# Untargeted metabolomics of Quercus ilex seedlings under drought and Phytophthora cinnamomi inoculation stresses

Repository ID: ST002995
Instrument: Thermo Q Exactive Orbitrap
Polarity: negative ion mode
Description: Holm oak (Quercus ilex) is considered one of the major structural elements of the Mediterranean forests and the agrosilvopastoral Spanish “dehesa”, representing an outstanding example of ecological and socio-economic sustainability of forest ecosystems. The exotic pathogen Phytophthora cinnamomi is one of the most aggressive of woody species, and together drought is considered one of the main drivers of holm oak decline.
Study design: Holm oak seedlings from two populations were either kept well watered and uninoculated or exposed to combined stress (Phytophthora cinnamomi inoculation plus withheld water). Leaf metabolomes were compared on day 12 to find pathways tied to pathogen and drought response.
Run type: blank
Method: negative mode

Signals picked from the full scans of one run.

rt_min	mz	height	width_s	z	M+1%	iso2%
0.66	75.009	6.9e5	3	-	-	-
0.66	113.556	6.9e5	5	-	-	-
0.66	233.947	1.6e5	6	-	-	-
0.67	208.983	2.7e5	6	-	-	-
0.67	89.024	2.3e6	7	-	-	-
0.67	96.966	5.1e5	10	-	-	-
0.69	403.793	1.5e5	12	-	-	-
0.70	112.989	2.3e6	5	-	-	-
0.70	352.853	3.2e5	177	-	-	-
0.70	465.793	2.2e5	25	-	-	-
0.70	117.055	1.9e5	45	-	-	-
0.71	75.009	7.3e5	9	-	-	-
0.71	114.951	1.8e5	16	-	-	-
0.73	142.975	2.4e6	7	-	-	-
0.74	196.950	2.6e5	80	-	-	-
0.74	113.558	1.9e5	3	-	-	-
0.75	196.941	5.3e5	251	-	-	-
0.76	96.966	4.9e5	6	-	-	-
0.77	142.975	2.4e6	2	-	-	-
0.78	96.960	2.9e6	3	-	-	-
0.79	261.850	2.0e5	116	-	-	-
0.79	142.975	2.4e6	2	-	-	-
0.80	112.420	6.7e5	1	-	-	-
0.81	112.421	5.2e5	2	-	-	-
0.81	112.996	2.5e5	5	-	-	-
0.81	199.940	1.8e5	9	-	-	-
0.82	113.555	6.6e5	3	-	-	-
0.82	98.974	9.1e5	3	-	-	-
0.84	292.923	9.9e5	77	-	-	-
0.85	142.975	2.7e6	4	-	-	-
0.87	113.557	2.4e5	2	-	-	-
0.88	89.024	1.2e6	5	-	-	-
0.88	278.855	1.9e5	71	-	-	-
0.88	441.822	1.9e5	60	-	-	-
0.90	204.902	2.1e6	164	-	-	-
0.90	113.551	1.5e5	6	-	-	-
0.91	142.975	2.4e6	4	-	-	-
0.91	113.555	8.9e5	2	-	-	-
0.91	112.420	8.9e5	1	-	-	-
0.91	96.519	2.1e5	2	-	-	-
0.91	97.422	2.1e5	2	-	-	-
0.91	153.868	1.7e5	14	-	-	-
0.91	389.851	3.1e5	86	-	-	-
0.91	233.860	2.4e5	63	-	-	-
0.93	112.989	2.0e6	7	-	-	-
0.93	97.974	1.6e5	62	-	-	-
0.95	96.960	2.8e6	3	-	-	-
0.95	112.419	9.3e5	5	-	-	-
0.95	98.974	7.4e5	8	-	-	-
0.95	96.520	2.2e5	2	-	-	-
0.95	113.555	9.4e5	1	-	-	-
0.95	112.420	7.9e5	2	-	-	-
0.95	97.423	2.2e5	1	-	-	-
0.96	199.936	3.6e5	246	-	-	-
0.96	256.873	3.1e5	91	-	-	-
0.96	443.811	2.6e5	68	-	-	-
0.96	241.882	2.2e5	55	-	-	-
0.96	112.417	1.9e5	6	-	-	-
0.97	112.999	1.7e5	4	-	-	-
0.97	142.975	2.5e6	4	-	-	-
0.97	87.009	8.4e5	6	-	-	-
0.99	145.930	1.3e6	26	1	5	-
1.02	205.902	2.1e5	57	-	-	-
1.03	142.975	2.6e6	2	-	-	-
1.03	315.863	1.8e5	94	-	-	-
1.03	113.555	6.0e5	4	-	-	-
1.05	87.009	8.7e5	3	-	-	-
1.06	112.421	5.5e5	2	-	-	-
1.07	113.556	6.2e5	2	-	-	-
1.08	98.974	7.5e5	5	-	-	-
1.09	142.975	2.6e6	4	-	-	-
1.09	195.810	2.6e5	10	-	-	-
1.09	284.842	2.2e5	21	-	-	-
1.10	112.998	2.3e5	2	-	-	-
1.11	346.842	2.8e5	98	-	-	-
1.12	142.975	2.3e6	2	-	-	-
1.12	113.024	4.5e5	2	-	-	-
1.13	87.009	7.4e5	1	-	-	-
1.13	98.974	6.9e5	2	-	-	-
1.14	112.418	2.7e5	3	-	-	-
1.15	142.975	2.7e6	2	-	-	-
1.15	87.009	8.8e5	2	-	-	-
1.15	75.009	8.0e5	19	-	-	-
1.15	257.913	1.9e5	107	-	-	-
1.16	98.974	7.8e5	4	-	-	-
1.19	142.975	2.4e6	2	-	-	-
1.19	89.024	1.2e6	8	-	-	-
1.19	75.009	7.3e5	2	-	-	-
1.19	112.946	2.5e5	3	-	-	-
1.20	113.554	7.2e5	2	-	-	-
1.20	112.420	7.2e5	3	-	-	-
1.20	97.422	1.6e5	4	-	-	-
1.20	112.999	1.9e5	4	-	-	-
1.21	87.009	7.9e5	2	-	-	-
1.22	142.975	2.4e6	1	-	-	-
1.22	113.555	5.8e5	1	-	-	-
1.23	98.974	7.2e5	3	-	-	-
1.23	231.863	5.9e5	129	-	-	-
1.25	112.419	7.8e5	1	-	-	-
1.25	113.556	7.7e5	2	-	-	-
